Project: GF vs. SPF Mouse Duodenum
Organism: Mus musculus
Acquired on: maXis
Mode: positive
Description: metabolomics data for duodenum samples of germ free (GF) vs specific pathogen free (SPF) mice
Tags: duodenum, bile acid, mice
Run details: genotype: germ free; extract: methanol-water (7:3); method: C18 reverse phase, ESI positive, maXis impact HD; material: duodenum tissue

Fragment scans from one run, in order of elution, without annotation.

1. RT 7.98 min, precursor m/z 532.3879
143.0249 100
175.1402 78
335.2084 57
351.2977 53
117.0946 52
115.0281 52
473.2629 51
473.3321 50
205.0787 49
251.1649 49
142.8566 46
108.0904 45
226.0475 45
250.8720 45
132.1051 45
502.4263 44
236.1666 43
99.0871 42
409.1216 42
501.9808 41
138.1095 41
162.0950 41
165.1844 41
249.1496 41
164.0189 40
242.2916 40
264.1640 39
426.3307 38
519.4418 38
234.1828 38
321.2040 38
282.8797 37
330.2102 37
530.3297 37
132.0206 36
133.1077 36

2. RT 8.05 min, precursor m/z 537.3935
537.3936 100
184.0763 16
112.0367 11
315.1732 11
167.0781 11
258.1663 10
161.1022 10
508.8730 10
225.0837 10
305.2305 10
535.3427 9
510.4167 9
198.1250 9
311.1595 9
276.1010 9
281.1444 9
373.1903 9
299.1351 8
375.2091 8
125.0002 8
133.0873 8
235.0388 8
285.1079 8
291.2324 8
535.3907 8
258.9686 8
520.3799 8
397.1451 8
144.0878 8
161.1300 8
94.0465 7
173.1209 7
535.6693 7
337.2065 7
147.1219 7
339.2244 7

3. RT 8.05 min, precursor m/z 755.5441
401.2672 100
377.2663 33
402.2711 26
376.3125 10
378.2702 10
386.2558 8
398.2429 5
376.2490 4
351.2177 4
402.3488 4
397.2341 3
403.2694 3
357.3225 3
390.7574 3
67.9758 3
313.1192 3
247.1586 3
370.8898 3
374.2448 3
401.1819 3
417.2237 3
225.9344 3
322.0103 3
399.2474 3
401.2257 3
355.2745 2
405.2715 2
211.1641 2
263.8924 2
349.2299 2
412.2363 2
144.0854 2
387.2462 2
369.0812 2
443.2883 2
190.1270 2

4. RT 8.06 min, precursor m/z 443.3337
443.3326 100
119.0936 12
202.1772 10
162.1382 10
113.9106 10
153.0979 9
86.1084 9
261.2285 9
377.2640 9
131.0337 8
151.0804 8
314.2668 8
206.0080 8
329.9922 8
341.2188 7
149.1382 7
143.0945 7
190.1187 7
427.3211 7
233.0802 7
154.9654 7
313.2668 7
399.2591 6
225.1641 6
380.8401 6
165.0978 6
223.1701 6
441.2913 6
194.1607 6
351.1529 5
371.2074 5
334.1179 4
367.2617 4
320.8768 4

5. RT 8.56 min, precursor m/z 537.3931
537.3925 100
104.1132 8
116.0887 5
321.8772 5
184.0687 5
133.0925 5
109.1061 4
97.1085 4
411.2628 4
103.0431 4
219.0697 4
87.0513 4
194.0106 4
277.0720 4
280.1190 4
46.0508 4
95.0976 4
110.0820 4
177.1150 4
181.9605 4
369.2118 4
430.4402 4
265.1783 4
258.2260 3
311.2812 3
535.3174 3
307.1913 3
396.2449 3
239.1516 3
253.0361 3
177.0867 3
314.2094 3
435.2459 3
523.4073 3
263.0429 3
282.2755 3

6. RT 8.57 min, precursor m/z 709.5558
353.2655 100
379.2814 65
380.2838 17
351.2489 14
354.2692 12
349.2112 8
349.2702 4
355.1692 4
352.2510 3
184.0714 3
379.3415 3
350.2773 3
381.2916 3
274.7508 2
130.8377 2
328.0801 2
142.1208 2
312.1234 2
291.0347 2
157.0927 2
203.0254 2
377.2957 2
244.1512 2
250.9157 2
207.0701 2
379.2036 2
305.2389 2
349.3179 2
403.2917 2
146.9984 2
350.2457 2
207.1273 2
167.0929 2
282.9528 2
380.3658 2
379.8775 2

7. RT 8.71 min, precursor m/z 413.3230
413.3235 100
172.0657 20
102.0632 17
100.0477 13
214.1832 13
155.0567 11
153.0623 10
153.0878 9
284.1884 9
189.0182 9
411.2352 9
56.0019 9
169.0336 8
355.1158 8
334.1611 8
145.1057 7
399.4016 7
173.0656 7
201.0085 7
131.0586 7
282.2348 7
351.1897 7
113.1269 7
176.0833 7
377.3214 7
159.1200 6
165.1308 6
364.7246 6
130.0570 6
187.1100 6
301.1423 6
84.0513 6
410.9370 6
179.1802 6
216.9246 6
369.4281 6

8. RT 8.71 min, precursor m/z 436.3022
436.3034 100
324.1793 73
113.0072 22
258.9393 15
393.1494 15
209.0862 14
107.0996 14
127.0461 14
296.1791 14
325.1850 13
236.0420 13
147.0469 12
160.9783 12
252.1425 12
294.2725 12
105.0790 11
109.0731 11
220.0833 11
273.1653 11
378.6857 11
343.2888 11
434.3497 11
303.2709 11
196.0957 11
140.0718 10
353.0286 10
382.3189 10
393.3189 10
174.9903 10
245.2213 10
223.1104 9
110.1114 9
212.0537 9
174.0004 9
324.2716 9
137.0697 9

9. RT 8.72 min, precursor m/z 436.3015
436.3025 100
113.0073 44
324.1782 32
110.0800 19
169.0493 18
213.0568 18
135.0570 14
184.0634 14
345.2432 14
136.1263 13
183.0735 13
259.2110 13
336.1550 13
127.0191 12
95.0570 12
98.9900 12
246.0404 12
235.1478 12
275.1959 12
308.9814 12
166.0540 12
153.0237 11
96.9362 11
193.1257 11
285.9771 11
291.1739 11
181.0528 11
182.9971 11
269.9647 11
265.0975 11
325.1668 11
398.2777 11
168.0244 11
212.0529 11
230.0517 11
389.2527 11

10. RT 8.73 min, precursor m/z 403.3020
171.1408 100
172.1429 31
386.2739 13
385.2684 13
125.0621 12
101.0694 10
145.1080 9
283.3042 9
384.2333 9
203.0765 9
359.2630 8
127.9932 8
361.1720 8
83.8673 8
185.0978 8
155.0714 8
127.0774 7
241.1077 7
137.1044 7
176.0673 7
319.2544 7
324.1496 7
345.1915 7
171.0032 6
202.0580 6
359.1839 6
109.1062 6
314.3365 6
385.3329 6
170.9252 5
185.9913 5
237.1547 5
401.2705 5
297.2977 5
344.1434 5
105.0707 5

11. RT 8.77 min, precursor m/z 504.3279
504.3247 100
236.1300 23
208.1402 23
135.0880 23
164.1463 23
197.0806 19
392.2041 18
444.3077 18
136.0708 15
179.0752 15
105.0627 14
390.1918 13
157.1079 13
236.9927 13
173.1022 13
223.1430 13
320.2784 13
391.1903 12
161.0557 12
207.0676 12
336.1432 12
448.2670 12
151.0826 12
445.3111 12
121.0296 12
133.0738 12
327.2854 12
334.1211 12
264.1406 11
137.1372 11
188.9526 11
264.1051 11
194.1521 11
190.1172 10
214.1232 10
87.0496 10

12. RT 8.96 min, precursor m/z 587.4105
421.2567 100
587.4089 76
585.3881 43
422.2611 31
218.1561 26
437.2354 24
281.1401 22
216.1379 21
470.3119 20
106.0675 19
260.1242 19
149.1417 17
223.0956 17
473.2458 16
333.2933 16
342.1849 16
529.3244 16
250.1328 15
369.3595 15
376.0368 15
154.0633 15
181.0557 15
289.1900 15
317.1889 15
497.1382 15
401.2671 15
418.2083 15
284.2656 14
353.2080 14
236.1337 14
280.1565 14
349.3668 14
142.9493 14
245.1124 14
271.1912 14
309.1425 14

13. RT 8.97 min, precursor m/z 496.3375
184.0770 100
335.2188 45
245.1746 25
145.1130 21
254.1445 18
104.1144 16
156.9720 15
222.0843 15
318.8961 15
313.2946 15
101.0815 15
313.0554 15
208.1417 14
357.2355 14
173.1206 14
307.2093 14
185.0926 13
217.1736 13
206.1191 13
314.2699 13
355.2695 13
380.1223 13
225.1161 12
219.1878 12
224.8746 12
319.3045 12
332.8869 12
155.0295 12
207.1191 12
329.1654 12
126.0311 11
331.3220 11
337.2278 11
313.2699 11
120.0281 11
134.0197 11

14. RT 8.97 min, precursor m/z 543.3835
543.3843 100
312.2996 18
332.2453 11
503.7730 11
368.3173 11
307.7391 11
351.2345 10
258.8242 10
146.9867 10
160.0441 9
197.0936 9
230.0882 9
108.0252 9
125.1045 9
273.1326 9
540.5262 9
541.5463 9
123.0498 8
147.0590 8
353.1856 8
177.1664 8
195.0867 8
263.1850 8
284.2958 8
293.7545 8
184.0760 8
452.2554 8
191.1284 7
457.0747 7
224.8806 7
279.2971 7
337.2753 7
377.3022 7
311.2923 7
343.1711 7
405.2989 7

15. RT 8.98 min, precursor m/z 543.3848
543.3860 100
193.1236 17
541.3835 17
434.2469 16
415.1152 15
184.0787 14
193.0905 13
481.2633 13
298.8328 12
153.1300 12
308.1549 12
400.3645 12
210.9880 11
337.1738 11
352.2232 11
207.0566 11
418.2843 11
497.2811 11
527.2695 11
140.0673 11
278.0666 11
282.0752 11
87.0480 11
338.2697 11
413.2664 11
264.1283 10
267.2745 10
389.0384 10
275.2529 10
427.3159 10
540.3310 10
256.2599 10
283.2650 10
311.1597 10
228.1330 9
259.3175 9

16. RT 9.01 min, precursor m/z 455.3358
455.3339 100
113.0092 26
139.0951 21
169.0277 18
341.3074 18
342.2262 16
149.0693 15
249.1033 14
156.9689 14
199.0608 14
324.0255 14
191.1454 13
199.0916 13
375.3404 13
155.1165 12
309.1433 12
139.9991 12
209.0408 12
210.1862 12
342.2960 12
175.9044 12
427.3011 11
184.8930 11
369.2687 11
155.0225 10
167.1501 10
318.8437 10
299.1594 9
453.2209 9
134.0384 9
239.1772 9
346.1796 8
383.0472 8
291.1886 8
326.8585 8
373.3404 8

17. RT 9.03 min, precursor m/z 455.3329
455.3344 100
192.1882 15
135.0944 14
101.0677 13
132.1112 13
151.1612 12
163.1143 12
113.0091 12
333.1742 12
225.0927 11
203.1423 11
181.0542 11
266.8684 10
204.1863 10
215.1575 10
275.1539 10
331.1454 10
347.2899 10
350.2449 10
165.1056 9
297.0451 9
233.0773 9
316.3107 9
407.2791 9
181.1042 8
339.9205 8
369.0699 8
417.2279 8
453.2968 8
229.1037 8
295.2287 8
342.3216 7
371.2498 7
414.2933 7
216.1295 7
283.2582 7

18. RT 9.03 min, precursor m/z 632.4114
632.4116 100
460.2647 29
572.3935 17
348.1421 9
315.1768 8
629.4046 8
331.1562 8
517.2797 8
630.4012 7
629.2907 7
569.4067 7
467.7878 7
312.1225 7
576.3799 6
346.1498 6
161.0998 6
164.9268 6
453.2756 6
264.1961 6
453.2122 6
470.2546 6
246.9806 5
309.3424 5
339.2941 5
371.2422 5
573.3966 5
463.2302 5
506.3400 5
78.0492 5
265.1987 5
318.1447 5
521.3612 5
459.2967 5
461.2760 5
301.2104 5
375.2631 5

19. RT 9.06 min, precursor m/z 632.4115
632.4109 100
572.3904 37
460.2659 25
630.3981 15
573.3895 15
373.2240 13
520.2782 13
575.3439 12
574.4126 11
308.1440 10
301.2093 10
329.2100 9
377.2364 9
377.2711 9
87.0570 9
223.0865 9
234.1492 9
576.3834 9
629.4074 9
209.1206 8
189.0099 8
334.2009 8
382.2255 8
463.2343 8
251.0957 8
350.1993 8
571.3707 8
305.1708 8
251.1270 8
270.0988 8
348.1388 8
575.4740 8
233.0767 7
473.3319 7
442.7433 7
293.1685 7

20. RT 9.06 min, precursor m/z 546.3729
546.3741 100
434.2508 30
217.1588 21
543.3099 18
199.1134 15
253.0649 14
437.2271 14
435.2579 13
319.1693 13
259.1631 13
135.1149 13
184.0754 13
256.2624 12
283.2709 12
176.9970 12
266.0598 12
225.0756 12
357.2353 12
376.1830 12
118.0955 12
238.1140 12
322.1665 12
434.3511 12
489.3088 12
323.2271 12
378.2101 12
171.1047 11
181.0650 11
323.1219 11
435.3127 11
123.0586 11
189.1493 11
276.1565 11
419.1170 11
429.1797 11
324.1212 11

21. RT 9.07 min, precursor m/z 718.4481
718.4481 100
658.4208 18
659.4348 14
715.4487 13
418.3238 13
184.0751 13
378.2998 13
377.2999 12
661.4498 12
546.2996 10
183.8479 9
445.2843 9
316.2003 9
547.3293 9
288.1631 9
439.3201 9
203.1273 8
606.3133 8
608.3331 8
405.3387 8
334.1623 8
385.1809 8
280.9771 8
351.1635 8
407.4947 8
293.9996 8
309.1214 8
330.2516 8
365.2698 8
379.2982 7
674.4889 7
119.0891 7
266.2641 7
316.1685 7
245.8659 7
134.0426 7

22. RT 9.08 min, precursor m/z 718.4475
718.4495 100
658.4254 22
659.4291 19
715.4444 16
546.3015 15
377.3016 15
716.4417 12
365.2953 10
307.1708 10
206.9016 10
319.7591 10
391.3146 10
607.3206 10
338.3711 9
349.1792 9
278.0526 8
275.1499 8
521.2554 8
572.3975 8
136.0499 8
345.1769 8
367.2458 8
399.1761 8
377.2530 8
660.4634 8
373.2663 7
205.1071 7
231.1023 7
309.0130 7
359.1916 7
606.3491 7
233.1222 7
288.1664 7
345.2324 7
351.2864 7
489.4865 7

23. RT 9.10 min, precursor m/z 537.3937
537.3899 100
262.1082 24
424.1954 24
423.1913 23
147.9595 20
149.0496 17
414.0946 16
300.2153 15
295.2010 15
433.3289 15
251.1746 14
219.0585 14
339.3229 14
369.2039 14
356.2608 14
498.2827 14
329.2305 13
535.3263 13
264.1150 13
371.1613 13
117.9661 13
282.2804 13
184.8927 12
256.9187 12
340.2060 12
294.1411 12
342.2219 12
342.1740 11
527.5380 11
300.3325 11
395.0834 11
161.0113 11
289.2544 11
296.8323 11
412.2561 11
183.0727 11

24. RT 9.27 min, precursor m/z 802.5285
480.2761 100
462.2670 72
126.0288 64
337.2509 42
463.2665 29
355.2653 24
481.2800 24
498.2909 21
208.0607 18
464.2771 18
306.2503 17
289.2512 15
305.2489 15
373.2776 14
300.1250 13
117.0956 12
119.0937 12
383.1051 11
207.9756 11
338.0757 10
283.2594 10
119.9738 10
436.2058 10
189.1634 10
107.0916 10
121.1064 10
213.1763 10
295.1192 10
118.9657 9
229.1999 9
334.1761 9
482.2782 9
163.1193 9
163.1523 9
173.1365 9
304.1340 9

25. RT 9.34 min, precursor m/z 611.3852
611.3836 100
309.1278 32
145.0891 21
219.9861 21
141.1725 20
214.1408 20
269.0970 20
316.2006 19
341.2076 19
342.7809 19
265.0235 19
588.9043 18
265.1367 18
280.1450 17
203.1266 17
344.1883 17
97.0480 17
150.0949 16
204.1405 16
266.0568 16
368.2754 16
608.3779 16
608.9124 16
506.1451 16
609.4012 16
260.7466 16
261.1962 16
319.2087 16
245.0658 15
279.1610 15
296.8322 15
439.3705 15
193.1951 15
197.9709 15
201.2454 15
582.3524 15

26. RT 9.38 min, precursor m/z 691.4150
691.4130 100
184.0753 30
117.0977 12
505.3432 9
563.3694 8
175.1327 8
689.4437 8
185.1162 8
184.0990 7
381.2961 7
521.2621 7
253.1052 7
309.1260 6
552.1935 6
87.0530 6
143.1818 6
357.1928 6
611.4190 6
688.4196 6
234.2519 6
345.2096 6
215.1650 6
387.3128 6
249.1111 6
117.0649 6
226.7406 6
338.2530 6
387.1954 6
580.3752 6
263.8942 5
391.0264 5
503.2536 5
104.1110 5
365.2816 5
383.2743 5
283.0793 5

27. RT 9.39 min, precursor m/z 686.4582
445.1835 100
279.1208 74
184.0769 29
501.2444 29
335.1832 28
149.0650 21
563.3717 20
280.1359 20
219.1746 19
446.1841 17
122.9437 13
206.9982 13
219.1987 13
240.8510 13
298.1404 13
331.2375 13
366.1674 13
297.1290 12
446.2497 12
512.7384 12
558.2969 12
166.0689 12
473.9058 12
389.2489 12
427.1751 12
99.0887 12
220.1739 12
328.1191 12
416.9859 11
347.2953 11
425.3283 11
604.3859 11
345.1131 11
364.3665 11
87.0512 10
358.3057 10

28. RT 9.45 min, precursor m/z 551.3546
551.3506 100
185.0831 65
439.2390 28
179.0739 26
186.0899 25
139.0790 23
491.3288 21
440.2528 19
239.0907 16
379.2092 16
254.0084 16
46.0671 15
549.3397 15
167.0717 14
222.1111 14
207.1335 13
302.1595 13
270.1612 13
533.3340 13
207.9812 13
89.0696 13
207.1078 13
306.1269 13
327.1131 13
379.2432 13
251.0883 13
438.2338 12
205.0447 12
267.0869 12
161.1223 12
405.1471 12
437.3229 12
122.8295 12
308.1509 12
380.3977 12
549.6018 11

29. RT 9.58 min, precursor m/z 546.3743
546.3737 100
434.2451 39
544.3540 31
543.4279 27
437.2104 26
185.0847 21
544.4188 20
165.0594 16
360.1866 16
435.2671 14
201.0802 14
377.1960 13
378.1892 13
432.2371 12
308.2479 12
325.1057 12
489.3102 12
183.0675 12
135.0870 11
181.9873 10
188.8895 10
265.1382 10
353.2373 10
243.0940 10
186.0861 10
413.2244 10
483.3962 10
504.3945 9
323.2732 9
205.0414 9
438.2245 9
309.1333 9
401.2345 9
121.0710 9
93.0772 9
410.8759 9

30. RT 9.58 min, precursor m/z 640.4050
640.4026 100
637.3962 61
638.3918 43
211.0976 29
200.1287 25
203.1305 25
87.0548 18
212.1003 17
465.2701 17
233.1493 17
298.1466 17
48.0711 16
111.0937 16
475.2796 16
145.0936 15
258.1626 15
195.0669 15
257.2451 15
261.1089 14
307.1287 14
418.2510 14
626.0662 14
205.1416 14
213.1118 14
229.1494 14
331.1369 14
483.7503 14
597.4919 14
313.1896 14
338.1660 14
129.0590 13
533.6772 13
85.1059 13
285.0868 13
516.3107 13
582.4260 13

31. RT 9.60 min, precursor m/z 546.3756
546.3732 100
183.0690 30
544.3586 23
434.2524 17
543.4117 15
544.4156 15
435.2579 15
490.3256 13
137.0622 12
209.0798 12
165.0554 12
489.3201 12
163.0833 11
119.0537 11
255.0824 11
201.0789 11
121.0724 10
432.2377 10
265.1440 10
377.1903 8
184.0652 8
170.1905 7
95.0930 7
169.0773 7
218.1733 7
200.0259 6
488.2817 6
107.0584 6
358.1748 6
487.2698 6
158.9443 6
315.1828 6
437.2126 6
254.2043 6
312.2956 6
147.0515 6

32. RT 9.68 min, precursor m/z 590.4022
590.4011 100
478.2755 21
310.3108 14
479.2779 12
311.2947 12
248.9774 11
185.8887 10
135.0943 10
435.8859 10
186.1300 10
457.3471 10
367.9514 9
479.3849 9
251.8335 9
309.3207 9
107.9758 9
133.1055 9
221.2026 8
450.3343 8
587.5515 8
98.0728 8
45.0037 8
121.1063 8
207.1422 8
263.9826 8
367.2806 8
346.2826 8
200.0995 7
407.2946 7
99.0891 7
249.1342 7
545.3600 7
147.1230 7
392.2280 7
543.0599 7
531.4215 7

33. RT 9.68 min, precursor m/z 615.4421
615.4416 100
133.0928 16
180.1449 15
421.1630 13
93.0774 12
305.2094 10
87.0553 9
198.1025 9
177.1613 9
573.3785 9
139.0949 9
291.1508 9
582.3958 9
612.5381 9
360.2856 9
497.9810 9
504.3402 9
398.1913 9
263.1648 9
284.1519 9
555.4240 9
123.0455 9
543.9729 9
140.9908 8
227.1370 8
315.1941 8
326.1683 8
446.7306 8
509.9987 8
315.1412 8
612.9072 8
239.2445 8
317.2479 8
242.8398 8
284.8191 8
403.3167 8

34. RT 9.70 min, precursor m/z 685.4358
685.4371 100
184.0748 12
280.1542 11
324.0754 8
233.1866 8
427.2638 7
363.2122 7
483.3729 7
282.2855 7
387.2719 7
614.4048 7
631.3968 6
193.0879 6
311.2928 6
293.2005 6
515.0396 6
294.9350 6
322.1423 6
227.1342 6
235.1546 6
397.2125 6
488.1692 6
176.1364 6
340.1954 6
530.2587 5
551.3468 5
104.1157 5
308.1862 5
502.4006 5
399.2078 5
405.3317 5
413.3134 5
445.3288 5
608.3954 5
624.7411 5
107.0916 5

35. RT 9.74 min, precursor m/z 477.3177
477.3154 100
365.1902 43
253.0674 21
181.1144 12
475.1414 12
312.3207 12
121.0165 11
200.9577 11
259.0640 11
177.0975 11
237.1396 11
289.0850 11
255.2325 11
278.1932 11
236.1275 10
474.3229 10
137.0161 10
293.2128 10
299.0932 10
432.3400 10
237.0750 10
417.2920 10
195.0644 10
209.0200 10
243.1954 10
364.2615 10
436.1344 10
311.2985 10
474.3661 10
207.1719 9
303.2293 9
322.2319 9
429.2909 9
165.1282 9
241.1789 9
245.1371 9

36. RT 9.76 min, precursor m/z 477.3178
477.3184 100
365.1942 31
153.0599 21
171.0659 8
253.0796 8
323.1774 6
475.3806 6
225.1819 5
243.1966 5
95.0959 4
173.0788 4
308.3254 4
311.2975 4
165.0619 4
197.1384 4
223.0987 4
232.0130 4
295.0814 4
421.2731 4
63.0477 4
137.0116 4
245.1903 4
366.0891 4
184.8915 4
190.1323 4
439.3289 4
163.1166 4
214.9823 3
265.1400 3
191.1505 3
297.1406 3
304.1580 3
147.0615 3
337.2535 3
180.0328 3
317.2089 3

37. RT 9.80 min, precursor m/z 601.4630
601.4632 100
254.1370 21
184.8926 14
366.3820 13
255.1502 12
243.2953 12
302.0746 12
182.0038 11
284.8089 11
377.1981 11
431.3160 11
493.3163 11
203.1562 10
205.1101 10
405.3471 10
123.1204 10
492.2435 10
162.9059 9
189.1413 9
499.8812 9
573.3973 9
182.1352 9
84.9979 9
320.1470 9
346.2270 9
461.1596 9
599.2923 9
265.0688 9
422.2569 9
434.7825 9
182.9060 8
186.8900 8
236.1185 8
473.2589 8
285.1478 8
295.1292 8

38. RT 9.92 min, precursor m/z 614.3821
457.1205 100
569.2355 89
213.0051 52
459.1089 41
344.9882 40
458.1143 35
573.2345 35
406.9989 33
263.0578 33
337.0237 32
460.1072 31
571.2378 31
204.0030 27
281.0678 26
570.2531 26
149.0310 25
345.9869 25
347.9877 24
205.0022 23
407.9881 22
150.0310 22
321.0051 22
167.0386 22
300.9982 22
259.0059 21
319.0186 21
267.0598 20
570.3461 19
225.1135 19
374.6855 19
612.4057 19
413.2664 18
78.0825 18
194.9926 18
292.1014 18
316.1216 17

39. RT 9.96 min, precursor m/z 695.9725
200.1249 100
87.0533 51
261.1693 45
413.2651 42
203.1280 38
258.1673 34
229.1439 30
693.4791 30
360.3238 25
248.9931 22
78.9719 22
414.2672 21
233.1770 21
255.1581 20
694.0411 20
244.1643 19
663.4732 18
316.7046 18
595.4204 18
591.3806 17
159.1427 17
407.3307 17
669.9287 17
309.2302 16
391.3860 16
416.2657 16
173.1207 16
287.1891 16
475.2848 16
279.2276 16
293.1520 16
407.2986 16
417.6823 16
101.1016 15
536.3546 15
201.9314 15

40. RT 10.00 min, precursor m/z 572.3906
572.3900 100
248.1277 56
512.3706 32
461.2900 29
247.1078 28
266.1434 28
460.2653 22
401.2410 21
359.2306 20
305.2403 17
400.2478 17
360.2272 17
202.1226 17
348.1490 17
177.0895 17
293.1720 16
462.2821 15
239.0522 15
152.0002 13
86.0308 12
222.0842 12
128.0675 12
173.0839 12
230.1212 12
265.1236 12
193.1201 12
202.0780 12
349.2414 12
331.2385 12
249.0963 11
472.2125 11
150.1413 11
221.0457 11
347.8709 11
150.0679 11
186.1243 11
